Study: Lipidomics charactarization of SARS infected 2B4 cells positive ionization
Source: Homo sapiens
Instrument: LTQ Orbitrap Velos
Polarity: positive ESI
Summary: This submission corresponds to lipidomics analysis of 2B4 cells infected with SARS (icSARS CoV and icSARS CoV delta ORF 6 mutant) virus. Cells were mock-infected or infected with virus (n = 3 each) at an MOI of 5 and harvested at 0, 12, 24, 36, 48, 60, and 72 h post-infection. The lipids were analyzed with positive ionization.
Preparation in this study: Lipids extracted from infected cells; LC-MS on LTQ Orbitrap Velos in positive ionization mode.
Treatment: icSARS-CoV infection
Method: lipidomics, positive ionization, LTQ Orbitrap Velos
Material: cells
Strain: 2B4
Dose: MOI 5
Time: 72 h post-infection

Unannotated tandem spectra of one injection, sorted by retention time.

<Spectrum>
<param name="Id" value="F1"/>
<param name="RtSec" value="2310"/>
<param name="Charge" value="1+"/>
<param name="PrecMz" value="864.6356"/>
<masses>177.8635 184.0727 215.8674 242.1944 256.2626 264.0921 284.2943 302.3055 483.5493 522.5215 540.5339 669.3093</masses>
<heights>3 34 3 3 11 3 19 7 5 100 6 3</heights>
</Spectrum>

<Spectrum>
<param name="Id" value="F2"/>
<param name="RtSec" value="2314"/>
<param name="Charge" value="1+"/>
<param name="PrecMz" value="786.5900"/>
<masses>184.0726 185.0762 186.0770 645.4819</masses>
<heights>100 21 13 4</heights>
</Spectrum>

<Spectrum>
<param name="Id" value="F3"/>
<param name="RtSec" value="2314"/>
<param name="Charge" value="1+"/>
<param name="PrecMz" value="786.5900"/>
<masses>184.0226 185.0068 186.0052 645.5107 743.4839</masses>
<heights>100 26 12 18 18</heights>
</Spectrum>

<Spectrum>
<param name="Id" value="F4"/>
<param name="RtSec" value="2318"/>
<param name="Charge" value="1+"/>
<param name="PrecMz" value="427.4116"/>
<masses>97.1045 111.0937 125.0916 139.0825 153.1226 167.1420 181.1496 209.1862 223.1865 239.2727 335.3223 337.3224 353.3585 409.3911</masses>
<heights>43 58 48 34 37 29 23 28 26 22 100 35 57 65</heights>
</Spectrum>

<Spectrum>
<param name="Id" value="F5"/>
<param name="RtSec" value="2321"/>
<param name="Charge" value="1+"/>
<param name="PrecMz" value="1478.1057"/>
<masses>720.6174 732.6102 734.6832 746.6371 758.6289 760.5767 772.6437 903.6848 941.7815 1419.2261</masses>
<heights>81 16 12 15 100 3 15 4 4 5</heights>
</Spectrum>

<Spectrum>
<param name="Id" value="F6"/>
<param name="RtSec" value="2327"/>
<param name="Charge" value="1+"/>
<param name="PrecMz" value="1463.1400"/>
<masses>704.6831 705.6339 719.7255 758.6003 759.6793 772.6848 941.6973 942.7329 943.8878</masses>
<heights>3 60 4 100 5 9 85 4 3</heights>
</Spectrum>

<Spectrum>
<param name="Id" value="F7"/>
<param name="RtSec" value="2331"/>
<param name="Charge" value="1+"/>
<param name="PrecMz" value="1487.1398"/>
<masses>703.6343 704.7279 705.6530 719.6642 729.6760 781.8492 782.6365 783.6332 784.6249 796.7218 965.6981 967.7192</masses>
<heights>6 3 56 4 3 3 100 4 9 8 93 12</heights>
</Spectrum>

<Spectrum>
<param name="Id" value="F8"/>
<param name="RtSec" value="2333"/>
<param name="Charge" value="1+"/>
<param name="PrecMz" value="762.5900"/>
<masses>184.0726 185.0762 186.0769 187.0803</masses>
<heights>100 15 15 4</heights>
</Spectrum>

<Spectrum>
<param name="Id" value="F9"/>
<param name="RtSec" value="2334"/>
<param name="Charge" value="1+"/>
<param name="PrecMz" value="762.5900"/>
<masses>184.0257 185.0073 186.0094 187.0545 577.5330 621.5355</masses>
<heights>100 19 17 4 10 5</heights>
</Spectrum>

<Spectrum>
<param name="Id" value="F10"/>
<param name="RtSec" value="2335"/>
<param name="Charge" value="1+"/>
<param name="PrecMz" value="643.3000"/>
<masses>267.2181 268.2309 269.2950 339.9373 341.0430 342.0490 475.3603 531.3661 582.4761 583.5562 586.4212 587.3836 625.5814 626.3016</masses>
<heights>49 15 17 7 5 13 7 13 8 11 18 12 29 100</heights>
</Spectrum>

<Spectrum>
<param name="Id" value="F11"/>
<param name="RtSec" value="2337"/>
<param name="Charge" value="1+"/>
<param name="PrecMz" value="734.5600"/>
<masses>184.0174 185.0007 186.0265 350.2950</masses>
<heights>100 30 13 5</heights>
</Spectrum>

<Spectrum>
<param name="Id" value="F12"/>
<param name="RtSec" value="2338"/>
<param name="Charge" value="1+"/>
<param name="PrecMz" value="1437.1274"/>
<masses>705.6382 719.7003 732.5953 733.5918 746.6340 915.6743</masses>
<heights>69 5 100 3 8 95</heights>
</Spectrum>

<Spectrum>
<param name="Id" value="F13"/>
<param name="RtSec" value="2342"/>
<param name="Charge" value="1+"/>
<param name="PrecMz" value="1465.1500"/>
<masses>705.6329 706.6108 707.6090 732.5699 733.5947 758.5933 759.5963 760.6302 772.6464 773.6038 941.6903 942.6775 943.6801 1406.1832</masses>
<heights>29 60 39 28 27 54 100 48 5 11 24 63 55 7</heights>
</Spectrum>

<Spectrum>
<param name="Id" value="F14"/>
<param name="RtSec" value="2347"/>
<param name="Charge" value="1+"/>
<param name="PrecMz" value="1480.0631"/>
<masses>720.5966 721.6877 722.6582 732.6660 733.5997 734.7261 735.7616 746.6803 747.6575 758.8094 759.7248 760.7104 773.5529 1421.2078</masses>
<heights>46 90 57 21 35 27 15 23 19 72 100 72 21 25</heights>
</Spectrum>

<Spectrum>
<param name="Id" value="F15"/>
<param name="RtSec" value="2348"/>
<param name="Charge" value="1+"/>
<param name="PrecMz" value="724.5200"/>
<masses>359.2611 360.2619 361.2623 364.2631 365.2532 366.2670 583.5607 668.4058 706.5499</masses>
<heights>17 33 24 71 100 58 5 8 34</heights>
</Spectrum>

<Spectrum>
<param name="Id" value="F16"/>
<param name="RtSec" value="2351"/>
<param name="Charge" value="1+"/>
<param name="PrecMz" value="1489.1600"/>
<masses>705.6461 706.6509 719.7318 783.7544 784.6318 798.6794 966.8156 967.7164</masses>
<heights>56 3 3 8 100 9 4 90</heights>
</Spectrum>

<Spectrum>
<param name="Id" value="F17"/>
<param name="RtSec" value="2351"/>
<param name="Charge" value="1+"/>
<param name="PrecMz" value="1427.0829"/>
<masses>694.5861 705.7167 706.6139 707.6417 720.5683 721.6376 722.6516 734.6698 735.7118 889.8695 903.7778 904.7134 905.6780 1367.9734</masses>
<heights>5 45 91 26 49 100 49 9 11 5 33 77 39 11</heights>
</Spectrum>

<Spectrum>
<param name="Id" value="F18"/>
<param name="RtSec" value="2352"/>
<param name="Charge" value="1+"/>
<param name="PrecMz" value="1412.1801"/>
<masses>705.6411 706.6414 707.6204 720.6357 888.7123 889.7024 890.7058</masses>
<heights>54 100 50 6 18 52 42</heights>
</Spectrum>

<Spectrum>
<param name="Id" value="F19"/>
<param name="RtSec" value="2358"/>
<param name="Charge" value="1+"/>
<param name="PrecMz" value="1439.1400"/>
<masses>705.6465 706.6282 707.6064 720.6880 721.6951 732.5868 733.6203 734.5818 746.6631 747.6195 915.6929 916.6731 917.6864 1380.0999</masses>
<heights>34 69 46 6 4 67 100 47 7 11 27 66 51 5</heights>
</Spectrum>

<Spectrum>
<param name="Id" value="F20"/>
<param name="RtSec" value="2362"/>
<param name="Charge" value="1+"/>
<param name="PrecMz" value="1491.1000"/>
<masses>705.5990 706.6450 707.6085 732.6058 733.5928 747.6973 758.6049 759.6494 784.6516 785.6587 786.6382 967.7004 968.7152 969.7078</masses>
<heights>16 37 20 87 89 16 86 100 35 65 40 16 55 45</heights>
</Spectrum>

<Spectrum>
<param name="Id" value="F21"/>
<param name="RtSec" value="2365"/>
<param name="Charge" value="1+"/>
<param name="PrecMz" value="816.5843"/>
<masses>184.0438 506.3900 550.3710 631.6411 675.5662 756.6721</masses>
<heights>100 4 17 20 12 3</heights>
</Spectrum>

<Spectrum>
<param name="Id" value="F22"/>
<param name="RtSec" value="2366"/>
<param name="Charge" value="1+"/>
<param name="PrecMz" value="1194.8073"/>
<masses>563.2261 619.3102 675.3584 729.2510 731.4332 785.2825 785.9949 787.4907 841.3151 843.6135 897.4156 899.6428 953.4459</masses>
<heights>18 22 38 64 57 100 4 11 96 10 49 9 15</heights>
</Spectrum>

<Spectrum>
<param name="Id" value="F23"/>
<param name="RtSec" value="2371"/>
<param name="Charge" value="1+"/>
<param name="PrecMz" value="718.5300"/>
<masses>184.0438 185.0480 556.5923 575.5757 576.5881 577.5520 578.1624</masses>
<heights>27 4 4 10 13 100 5</heights>
</Spectrum>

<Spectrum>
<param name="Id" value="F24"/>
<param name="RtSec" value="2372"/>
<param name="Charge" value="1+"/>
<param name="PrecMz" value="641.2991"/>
<masses>267.2277 339.9948 584.4181 585.4273 624.2166</masses>
<heights>62 20 7 13 100</heights>
</Spectrum>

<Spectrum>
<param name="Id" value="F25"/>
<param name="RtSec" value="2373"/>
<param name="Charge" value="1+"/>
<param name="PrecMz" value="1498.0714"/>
<masses>706.6256 707.6631 732.6828 740.6133 758.6933 766.6594 790.6562 791.6179 792.6660 793.6824 808.7426 974.7544 975.7655 976.7180</masses>
<heights>49 42 42 27 28 100 32 92 76 55 36 23 39 37</heights>
</Spectrum>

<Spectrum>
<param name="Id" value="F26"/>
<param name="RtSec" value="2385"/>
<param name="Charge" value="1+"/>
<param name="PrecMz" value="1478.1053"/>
<masses>720.6173 732.5782 734.6522 746.6171 758.6121 760.6572 772.7053 903.7705 941.8153 1419.1252</masses>
<heights>86 39 11 47 100 5 11 4 5 6</heights>
</Spectrum>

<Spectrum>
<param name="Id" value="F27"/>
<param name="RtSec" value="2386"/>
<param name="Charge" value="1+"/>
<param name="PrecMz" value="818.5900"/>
<masses>184.0073 184.9831 550.3619 551.3650 552.4402 633.5992</masses>
<heights>100 18 5 11 3 7</heights>
</Spectrum>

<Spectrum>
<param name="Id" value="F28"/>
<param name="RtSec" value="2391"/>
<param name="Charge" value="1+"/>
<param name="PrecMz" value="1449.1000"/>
<masses>690.5952 691.5972 704.6432 705.6057 716.6766 717.6072 732.6010 733.6821 758.6221 759.6268 772.6716 773.6633 942.7166 1390.1282</masses>
<heights>79 69 10 10 8 10 9 8 90 100 14 14 8 11</heights>
</Spectrum>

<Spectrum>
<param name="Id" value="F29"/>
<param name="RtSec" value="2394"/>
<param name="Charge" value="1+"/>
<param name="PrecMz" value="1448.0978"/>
<masses>690.5883 704.5972 716.6658 732.6166 758.6419 772.6240 873.6169 941.6591 1389.1833</masses>
<heights>84 10 8 6 100 14 4 9 5</heights>
</Spectrum>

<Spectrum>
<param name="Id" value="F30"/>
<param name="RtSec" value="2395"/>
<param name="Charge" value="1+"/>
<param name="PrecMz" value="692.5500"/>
<masses>184.0258 185.0121 186.0180 451.3067 452.3071 551.5253 636.4611</masses>
<heights>100 25 10 3 3 5 3</heights>
</Spectrum>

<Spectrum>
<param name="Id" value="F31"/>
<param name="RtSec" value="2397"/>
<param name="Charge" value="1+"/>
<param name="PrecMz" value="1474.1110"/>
<masses>690.5862 691.5406 704.6086 716.5758 730.6769 742.6330 758.5914 772.6808 782.6699 783.6959 784.6536 798.6240 967.6912 1415.1642</masses>
<heights>75 6 9 25 5 4 22 4 3 6 100 14 8 8</heights>
</Spectrum>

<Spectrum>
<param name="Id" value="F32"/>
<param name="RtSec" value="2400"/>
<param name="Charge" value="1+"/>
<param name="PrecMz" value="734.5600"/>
<masses>184.0200 184.9980 186.0085</masses>
<heights>100 29 11</heights>
</Spectrum>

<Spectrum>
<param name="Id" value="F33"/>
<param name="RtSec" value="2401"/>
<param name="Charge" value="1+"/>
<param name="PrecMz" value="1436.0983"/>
<masses>690.5870 704.6109 716.6313 720.5923 746.6338 760.6433 873.7468 929.6997 1377.1052</masses>
<heights>89 14 8 5 100 15 4 8 6</heights>
</Spectrum>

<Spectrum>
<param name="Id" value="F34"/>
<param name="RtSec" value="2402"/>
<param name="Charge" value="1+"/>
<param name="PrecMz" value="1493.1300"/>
<masses>720.5523 721.6481 733.6106 734.6354 746.6263 747.6393 759.7002 760.6609 761.6587 772.7426 773.6895 929.7435 930.7069 1434.2882</masses>
<heights>3 4 7 5 96 100 5 17 17 4 4 5 7 7</heights>
</Spectrum>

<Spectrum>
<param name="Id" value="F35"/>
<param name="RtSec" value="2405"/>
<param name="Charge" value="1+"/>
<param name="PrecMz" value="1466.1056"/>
<masses>706.6831 720.6390 732.7095 733.6509 734.6694 746.6479 747.6077 760.6821 903.6578 929.7789 1407.2766</masses>
<heights>5 91 4 7 14 100 3 17 4 5 6</heights>
</Spectrum>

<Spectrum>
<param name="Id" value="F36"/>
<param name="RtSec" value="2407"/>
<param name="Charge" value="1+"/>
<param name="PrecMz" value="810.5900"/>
<masses>184.0222 184.9937 528.2986</masses>
<heights>100 14 4</heights>
</Spectrum>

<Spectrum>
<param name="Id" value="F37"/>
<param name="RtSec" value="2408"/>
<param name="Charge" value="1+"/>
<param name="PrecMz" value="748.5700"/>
<masses>184.0726 185.0762 186.0769</masses>
<heights>100 25 11</heights>
</Spectrum>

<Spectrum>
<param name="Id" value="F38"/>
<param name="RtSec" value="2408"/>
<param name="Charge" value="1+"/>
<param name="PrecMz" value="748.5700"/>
<masses>184.0218 185.0116 186.0328 359.2261 364.2531 388.2039 390.2617 730.5775</masses>
<heights>100 29 11 6 4 4 22 5</heights>
</Spectrum>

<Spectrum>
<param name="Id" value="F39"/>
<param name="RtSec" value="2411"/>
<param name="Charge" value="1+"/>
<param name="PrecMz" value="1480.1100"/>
<masses>690.5737 720.5565 721.6125 732.5830 733.6077 734.6112 746.6177 747.6313 748.6222 758.6503 759.6396 760.6334 790.6103 1421.1414</masses>
<heights>68 21 34 42 81 49 53 90 57 21 40 32 100 18</heights>
</Spectrum>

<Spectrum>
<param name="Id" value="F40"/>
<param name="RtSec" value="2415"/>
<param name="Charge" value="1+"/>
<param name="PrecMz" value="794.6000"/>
<masses>184.0186 185.0180 186.0167 652.6358 653.5743 735.5388</masses>
<heights>100 20 5 4 32 9</heights>
</Spectrum>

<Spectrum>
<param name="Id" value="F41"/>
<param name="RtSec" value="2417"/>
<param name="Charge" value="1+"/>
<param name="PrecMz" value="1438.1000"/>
<masses>690.6138 691.6269 692.6088 705.6626 706.6237 718.6556 732.5840 746.6208 747.6609 748.6578 760.6500 761.6659 762.7021 1379.1234</masses>
<heights>51 92 96 15 32 12 25 87 100 68 13 13 10 15</heights>
</Spectrum>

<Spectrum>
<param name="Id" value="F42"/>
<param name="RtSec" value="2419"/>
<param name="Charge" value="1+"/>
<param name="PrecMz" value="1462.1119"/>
<masses>690.6160 704.7042 716.6107 720.6527 730.6754 746.6252 758.6374 760.5822 772.6489 786.7394 899.7947 929.7124 1403.2009</masses>
<heights>34 6 95 4 15 100 4 15 39 6 5 7 8</heights>
</Spectrum>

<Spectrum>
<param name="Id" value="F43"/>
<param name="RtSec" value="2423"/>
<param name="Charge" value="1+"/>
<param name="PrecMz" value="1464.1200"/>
<masses>691.5967 692.5989 706.5901 716.6276 717.6088 718.6229 732.6108 746.6542 747.6096 748.6034 758.5953 772.6301 773.6363 1405.0306</masses>
<heights>22 36 34 30 48 100 76 82 82 32 38 35 30 20</heights>
</Spectrum>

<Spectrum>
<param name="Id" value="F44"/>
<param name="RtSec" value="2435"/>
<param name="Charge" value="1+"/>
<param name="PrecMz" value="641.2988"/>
<masses>267.2173 339.9621 529.3446 584.4095 585.4222 622.6950 623.6624 624.2966</masses>
<heights>77 30 8 5 99 4 20 100</heights>
</Spectrum>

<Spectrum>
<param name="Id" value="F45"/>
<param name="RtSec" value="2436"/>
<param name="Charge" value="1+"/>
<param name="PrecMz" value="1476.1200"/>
<masses>691.5681 692.6000 706.6843 716.5837 717.6151 718.6567 758.6942 759.6551 760.7197 784.6423 785.7012 786.6343 798.6537 967.7583</masses>
<heights>10 100 11 9 11 25 23 13 10 79 16 12 15 14</heights>
</Spectrum>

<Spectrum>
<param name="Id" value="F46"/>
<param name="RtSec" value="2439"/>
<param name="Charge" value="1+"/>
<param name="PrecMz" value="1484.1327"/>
<masses>691.6091 692.6083 706.6998 718.6302 766.6677 767.6791 768.5901 792.6481 793.6559 794.6349 806.6555 875.6453 975.6895 1425.2582</masses>
<heights>5 67 9 10 10 6 5 100 15 10 14 5 8 7</heights>
</Spectrum>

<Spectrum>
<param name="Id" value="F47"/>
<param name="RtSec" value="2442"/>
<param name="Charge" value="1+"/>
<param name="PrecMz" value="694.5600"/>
<masses>184.0216 185.0236 186.0218 637.4876 638.4741</masses>
<heights>100 33 15 4 20</heights>
</Spectrum>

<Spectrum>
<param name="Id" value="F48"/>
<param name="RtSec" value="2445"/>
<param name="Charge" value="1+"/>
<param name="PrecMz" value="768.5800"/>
<masses>184.0238 185.0008 185.9984 526.3720 527.3543 528.3730 585.5189 626.6104 627.5731 709.5410</masses>
<heights>100 20 5 3 7 4 6 4 33 33</heights>
</Spectrum>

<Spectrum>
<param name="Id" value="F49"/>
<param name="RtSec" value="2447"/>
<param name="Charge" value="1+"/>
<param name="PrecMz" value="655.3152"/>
<masses>263.2458 281.2126 339.9650 509.4986 531.4791 598.4328 599.4608 637.5084 638.2926</masses>
<heights>6 80 24 14 6 4 9 14 100</heights>
</Spectrum>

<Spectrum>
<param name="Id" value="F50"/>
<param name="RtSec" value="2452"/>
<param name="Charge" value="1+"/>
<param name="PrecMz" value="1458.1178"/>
<masses>691.7986 692.6267 706.6443 716.6551 742.6053 766.6328 767.6396 768.7219 780.6712 875.6611 949.7853 1399.1594</masses>
<heights>4 100 11 4 4 79 5 4 15 5 9 5</heights>
</Spectrum>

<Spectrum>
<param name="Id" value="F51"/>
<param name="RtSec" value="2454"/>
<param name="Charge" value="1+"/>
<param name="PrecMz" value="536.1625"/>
<masses>149.0442 167.0547 221.0834 223.0626 239.0938 264.2674 281.0499 299.0604 326.9637 341.0162 344.9747 359.0268 415.0344</masses>
<heights>42 16 10 9 6 6 62 100 3 7 24 15 36</heights>
</Spectrum>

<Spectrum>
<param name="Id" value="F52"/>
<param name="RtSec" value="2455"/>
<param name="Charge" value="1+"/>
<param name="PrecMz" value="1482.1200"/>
<masses>690.6001 692.6079 716.6284 730.6104 766.6294 780.6591 790.6174 792.6401 806.6768 899.6835 949.8051 1423.1453</masses>
<heights>15 9 85 11 100 12 10 35 3 6 5 8</heights>
</Spectrum>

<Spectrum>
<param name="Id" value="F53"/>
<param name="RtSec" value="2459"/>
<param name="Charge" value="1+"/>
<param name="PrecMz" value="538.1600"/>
<masses>149.0441 151.0407 167.0546 281.0498 282.0502 283.0469 299.0601 300.0609 301.0573 344.9739 345.9747 346.9723 361.0237 417.0322</masses>
<heights>73 18 24 55 26 58 88 47 100 14 14 32 23 61</heights>
</Spectrum>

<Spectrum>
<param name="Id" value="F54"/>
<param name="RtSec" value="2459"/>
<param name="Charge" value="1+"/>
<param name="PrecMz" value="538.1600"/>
<masses>281.0340 282.0499 283.0399 504.1621 505.1315 520.0284 521.1567</masses>
<heights>9 5 11 5 37 18 100</heights>
</Spectrum>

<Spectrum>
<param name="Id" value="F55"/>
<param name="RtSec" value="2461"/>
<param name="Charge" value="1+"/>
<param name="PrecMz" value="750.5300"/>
<masses>364.2687 365.2615 366.2701 385.2805 386.2801 387.2751 609.5635 732.5773</masses>
<heights>77 100 53 21 40 30 13 33</heights>
</Spectrum>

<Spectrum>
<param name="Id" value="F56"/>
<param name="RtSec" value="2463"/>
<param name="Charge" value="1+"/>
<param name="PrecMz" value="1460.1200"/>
<masses>692.6499 693.6375 694.6172 707.6428 718.6707 742.6946 744.7424 766.6542 767.6519 768.6743 781.6847 782.7202 950.7454 1401.2008</masses>
<heights>69 100 56 11 16 12 11 40 81 58 14 12 8 10</heights>
</Spectrum>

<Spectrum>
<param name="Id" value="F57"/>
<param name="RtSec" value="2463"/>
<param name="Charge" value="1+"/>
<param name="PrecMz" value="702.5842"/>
<masses>184.0725 256.2616 266.2828 284.2943 522.5225</masses>
<heights>100 7 7 11 31</heights>
</Spectrum>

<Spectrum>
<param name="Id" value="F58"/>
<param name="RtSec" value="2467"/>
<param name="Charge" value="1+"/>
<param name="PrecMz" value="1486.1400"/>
<masses>692.6123 693.6036 694.6260 718.6339 719.6407 720.6272 766.6110 767.6280 768.7059 792.6390 793.6498 794.6382 807.6521 1427.1901</masses>
<heights>58 82 40 64 100 66 66 68 52 43 89 79 12 27</heights>
</Spectrum>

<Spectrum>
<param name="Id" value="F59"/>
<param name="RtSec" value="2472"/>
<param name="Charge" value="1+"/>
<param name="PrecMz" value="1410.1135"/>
<masses>692.6036 693.5961 694.6912 706.6847 716.5928 717.6391 718.6190 719.6733 732.6349 875.6416 901.7002 1351.0714</masses>
<heights>94 21 13 15 7 13 100 5 17 8 9 9</heights>
</Spectrum>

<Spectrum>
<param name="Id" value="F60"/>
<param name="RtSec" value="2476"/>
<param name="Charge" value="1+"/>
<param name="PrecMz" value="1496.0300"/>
<masses>692.7258 703.5670 704.6349 716.7209 718.7144 730.6218 766.7415 780.7357 792.7356 793.7072 804.7307 806.7246 975.8724 976.8251</masses>
<heights>23 17 83 29 15 60 48 49 100 27 16 27 21 17</heights>
</Spectrum>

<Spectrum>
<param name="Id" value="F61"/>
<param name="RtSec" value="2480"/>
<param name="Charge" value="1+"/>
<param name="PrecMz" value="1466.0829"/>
<masses>692.6417 693.6888 694.6344 718.7957 719.6219 720.6217 732.5864 733.6288 734.6351 746.7050 747.7136 748.6936 773.6487 1407.3105</masses>
<heights>22 36 22 51 86 100 26 22 37 87 52 36 25 25</heights>
</Spectrum>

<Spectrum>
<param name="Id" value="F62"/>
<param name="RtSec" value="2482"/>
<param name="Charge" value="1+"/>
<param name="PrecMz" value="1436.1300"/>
<masses>692.6233 716.6809 717.6456 718.6371 719.6390 720.6304 732.6989 744.6765 901.7869 1377.1831</masses>
<heights>9 7 8 100 14 11 15 13 8 6</heights>
</Spectrum>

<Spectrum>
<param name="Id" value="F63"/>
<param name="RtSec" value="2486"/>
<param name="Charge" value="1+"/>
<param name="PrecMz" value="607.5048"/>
<masses>279.2489 495.3246 551.3798 589.5742</masses>
<heights>53 10 100 7</heights>
</Spectrum>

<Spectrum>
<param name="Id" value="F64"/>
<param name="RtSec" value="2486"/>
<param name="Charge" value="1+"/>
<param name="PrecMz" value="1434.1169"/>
<masses>692.5934 716.6299 717.5940 718.6436 730.6328 732.6730 742.6416 899.6884 901.8031 1375.1947</masses>
<heights>12 61 8 100 10 11 10 9 3 5</heights>
</Spectrum>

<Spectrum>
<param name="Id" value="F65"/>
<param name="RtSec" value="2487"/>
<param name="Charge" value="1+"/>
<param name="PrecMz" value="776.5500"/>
<masses>184.0246 385.2854 386.2797 387.2874 390.2803 391.2782 392.2754 591.5684 635.5679 757.6024 758.5940</masses>
<heights>4 18 33 24 70 100 53 5 9 4 29</heights>
</Spectrum>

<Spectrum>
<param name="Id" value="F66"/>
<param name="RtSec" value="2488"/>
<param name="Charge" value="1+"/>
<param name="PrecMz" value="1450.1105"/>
<masses>692.5910 706.6518 716.6875 718.6531 732.0386 732.6532 733.6591 734.6110 744.5778 746.6826 758.6351 772.7650 915.6833 1391.2328</masses>
<heights>43 12 10 100 6 72 10 10 6 15 33 8 10 9</heights>
</Spectrum>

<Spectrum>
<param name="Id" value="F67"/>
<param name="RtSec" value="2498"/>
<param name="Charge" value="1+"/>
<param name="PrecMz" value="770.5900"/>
<masses>184.0133 185.0047 186.0176 386.2354 505.2466 629.5279 647.5446 727.5175</masses>
<heights>87 19 6 6 4 18 10 100</heights>
</Spectrum>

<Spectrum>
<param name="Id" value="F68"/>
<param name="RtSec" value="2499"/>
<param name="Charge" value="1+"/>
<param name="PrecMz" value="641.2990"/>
<masses>267.2335 303.2109 339.9900 529.3716 570.5048 584.3630 585.4380 586.0458 623.7208 624.3275</masses>
<heights>39 7 12 9 5 5 100 5 13 48</heights>
</Spectrum>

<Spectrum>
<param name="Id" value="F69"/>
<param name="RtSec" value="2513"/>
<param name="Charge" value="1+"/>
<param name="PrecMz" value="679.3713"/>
<masses>184.0385 305.2984 322.0069 323.3159 567.3972 623.4322 661.5507 662.3618</masses>
<heights>6 17 33 100 6 41 12 74</heights>
</Spectrum>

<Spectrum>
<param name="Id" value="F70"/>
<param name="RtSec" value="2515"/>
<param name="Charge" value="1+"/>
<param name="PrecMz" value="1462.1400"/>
<masses>692.6544 693.6116 718.6522 719.6283 720.6619 732.7611 742.6361 743.6741 744.6736 758.6598 769.7424 770.6992 901.7102 1403.2126</masses>
<heights>10 17 96 46 30 15 18 24 100 17 20 14 9 11</heights>
</Spectrum>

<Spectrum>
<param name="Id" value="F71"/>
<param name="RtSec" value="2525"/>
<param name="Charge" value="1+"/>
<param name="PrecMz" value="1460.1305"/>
<masses>692.5905 706.5930 716.5784 718.6252 732.6243 742.5995 744.6237 756.6172 768.6156 782.6697 901.6908 925.7551 951.7092 1401.0846</masses>
<heights>36 7 3 100 12 68 6 12 43 8 4 8 4 7</heights>
</Spectrum>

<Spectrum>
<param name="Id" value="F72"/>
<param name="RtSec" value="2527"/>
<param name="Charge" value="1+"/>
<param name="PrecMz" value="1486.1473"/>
<masses>692.6084 718.6133 732.6218 744.6974 768.6429 769.6810 782.7361 794.7086 901.6825 951.7192 1427.2606</masses>
<heights>4 86 14 5 100 4 14 6 5 7 7</heights>
</Spectrum>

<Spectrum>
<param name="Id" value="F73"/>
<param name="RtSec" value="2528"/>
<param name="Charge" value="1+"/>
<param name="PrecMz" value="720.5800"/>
<masses>184.0286 185.0334 186.0440</masses>
<heights>100 26 10</heights>
</Spectrum>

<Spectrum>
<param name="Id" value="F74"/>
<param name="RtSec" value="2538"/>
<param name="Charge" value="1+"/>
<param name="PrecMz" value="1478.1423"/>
<masses>717.8321 718.6219 719.5765 732.6636 734.6060 744.7045 760.6504 774.6613 943.7085 1419.1675</masses>
<heights>3 100 3 11 6 12 67 14 9 6</heights>
</Spectrum>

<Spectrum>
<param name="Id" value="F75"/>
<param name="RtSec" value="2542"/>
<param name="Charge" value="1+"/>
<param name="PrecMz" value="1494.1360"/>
<masses>734.6532 748.6537 760.6403 761.5895 774.6482 917.7119 943.8116 1435.1769</masses>
<heights>87 12 100 4 12 5 6 7</heights>
</Spectrum>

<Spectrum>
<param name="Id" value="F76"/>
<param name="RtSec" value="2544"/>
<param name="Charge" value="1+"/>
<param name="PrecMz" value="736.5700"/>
<masses>184.0725 185.0761 186.0768</masses>
<heights>100 26 11</heights>
</Spectrum>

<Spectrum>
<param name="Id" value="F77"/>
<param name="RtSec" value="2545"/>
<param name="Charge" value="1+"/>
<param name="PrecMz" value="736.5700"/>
<masses>184.0441 185.0287 186.0117 359.2389 378.2773</masses>
<heights>100 30 13 3 12</heights>
</Spectrum>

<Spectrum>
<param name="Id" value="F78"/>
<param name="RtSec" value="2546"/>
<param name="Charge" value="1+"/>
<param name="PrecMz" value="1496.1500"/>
<masses>734.6065 735.6251 736.6075 748.6963 749.6348 750.7225 760.6310 761.6267 762.6370 774.7026 775.6153 776.6546 944.7289 1437.2004</masses>
<heights>54 90 45 8 13 9 57 100 62 6 16 11 6 10</heights>
</Spectrum>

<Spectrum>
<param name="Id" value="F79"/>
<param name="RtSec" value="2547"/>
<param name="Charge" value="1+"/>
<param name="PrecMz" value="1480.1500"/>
<masses>718.6106 719.6433 720.6118 733.6554 734.7003 735.6441 744.6232 745.6703 746.7168 760.6796 761.6599 762.6636 944.7545 1421.2823</masses>
<heights>63 100 62 13 33 16 14 27 30 52 72 46 15 14</heights>
</Spectrum>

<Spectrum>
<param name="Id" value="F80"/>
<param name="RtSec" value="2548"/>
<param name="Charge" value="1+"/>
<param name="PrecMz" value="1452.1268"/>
<masses>692.5964 706.6329 718.6147 719.6276 732.6680 734.5947 748.7322 760.6411 774.7361 917.7878 943.7812 1393.1952</masses>
<heights>28 4 100 3 10 63 14 22 4 10 3 6</heights>
</Spectrum>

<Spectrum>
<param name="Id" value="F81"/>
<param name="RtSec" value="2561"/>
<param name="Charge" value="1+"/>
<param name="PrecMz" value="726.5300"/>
<masses>361.2736 362.2873 363.3027 364.2697 365.2683 366.2690 585.5546 708.5704</masses>
<heights>16 31 22 70 100 54 3 32</heights>
</Spectrum>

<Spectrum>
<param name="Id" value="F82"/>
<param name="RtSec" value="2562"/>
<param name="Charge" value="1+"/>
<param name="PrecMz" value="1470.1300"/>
<masses>734.6281 735.6329 736.6266 748.6385 749.6522 750.6572 918.7203 919.7250 1411.1428</masses>
<heights>62 100 65 7 16 9 6 4 6</heights>
</Spectrum>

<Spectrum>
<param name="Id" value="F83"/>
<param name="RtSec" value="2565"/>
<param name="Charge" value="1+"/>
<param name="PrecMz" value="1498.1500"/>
<masses>734.6375 735.6538 736.6411 737.6133 738.6171 750.7552 751.6715 760.6598 761.6625 762.6739 763.6730 764.6373 776.6652 1439.1722</masses>
<heights>25 69 85 65 24 13 10 19 73 100 71 26 12 15</heights>
</Spectrum>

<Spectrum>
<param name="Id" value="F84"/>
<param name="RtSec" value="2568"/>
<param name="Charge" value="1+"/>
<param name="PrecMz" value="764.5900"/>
<masses>184.0726 185.0763 186.0769 187.0802</masses>
<heights>100 41 41 9</heights>
</Spectrum>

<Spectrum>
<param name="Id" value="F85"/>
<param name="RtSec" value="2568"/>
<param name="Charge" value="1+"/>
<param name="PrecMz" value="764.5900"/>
<masses>184.0099 185.0057 186.0083 187.0012 623.5632 705.5765</masses>
<heights>100 52 47 11 5 5</heights>
</Spectrum>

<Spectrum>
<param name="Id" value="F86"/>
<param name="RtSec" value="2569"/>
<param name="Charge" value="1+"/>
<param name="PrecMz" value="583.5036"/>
<masses>135.0530 203.1369 267.1893 269.1841 271.1849 277.2221 279.2326 285.2223 287.1588 491.5137 509.5139 527.3947 547.4560 565.5593</masses>
<heights>5 9 7 20 5 8 100 15 7 15 8 53 6 36</heights>
</Spectrum>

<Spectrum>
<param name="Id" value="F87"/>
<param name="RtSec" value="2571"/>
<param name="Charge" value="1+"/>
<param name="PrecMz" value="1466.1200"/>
<masses>704.6731 705.6909 706.6252 720.6434 731.6576 732.6312 734.6418 760.6487 761.6605 762.6772 774.6616 943.7985 944.7812 1407.2229</masses>
<heights>14 23 100 13 6 27 23 100 28 18 16 13 8 9</heights>
</Spectrum>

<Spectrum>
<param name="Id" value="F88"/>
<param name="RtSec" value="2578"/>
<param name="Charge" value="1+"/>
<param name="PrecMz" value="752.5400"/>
<masses>361.2975 362.2824 363.2752 364.2747 365.2800 366.2663 387.3018 388.3068 389.3139 390.2869 391.2939 392.2925 611.5902 734.5892</masses>
<heights>13 25 17 60 78 42 18 38 29 62 100 60 27 59</heights>
</Spectrum>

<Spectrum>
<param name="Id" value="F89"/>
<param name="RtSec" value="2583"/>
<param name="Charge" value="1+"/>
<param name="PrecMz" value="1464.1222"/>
<masses>703.7189 704.6215 718.6252 730.5995 734.6160 760.6263 761.6194 774.7264 887.7006 943.7004 944.7416 1405.2037</masses>
<heights>7 81 10 8 6 100 9 14 4 16 11 6</heights>
</Spectrum>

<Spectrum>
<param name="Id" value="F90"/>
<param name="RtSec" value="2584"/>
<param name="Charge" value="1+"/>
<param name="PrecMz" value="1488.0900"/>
<masses>718.8553 732.6716 744.7068 758.6071 760.7183 769.5959 770.6813 775.3142 810.8347 841.9260 884.7881 885.6853 910.7664 911.6768</masses>
<heights>53 14 74 22 30 23 15 14 19 18 52 82 100 27</heights>
</Spectrum>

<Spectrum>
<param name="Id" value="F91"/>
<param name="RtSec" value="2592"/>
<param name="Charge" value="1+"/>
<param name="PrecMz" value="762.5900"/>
<masses>184.0317 185.0161 186.0315</masses>
<heights>100 31 12</heights>
</Spectrum>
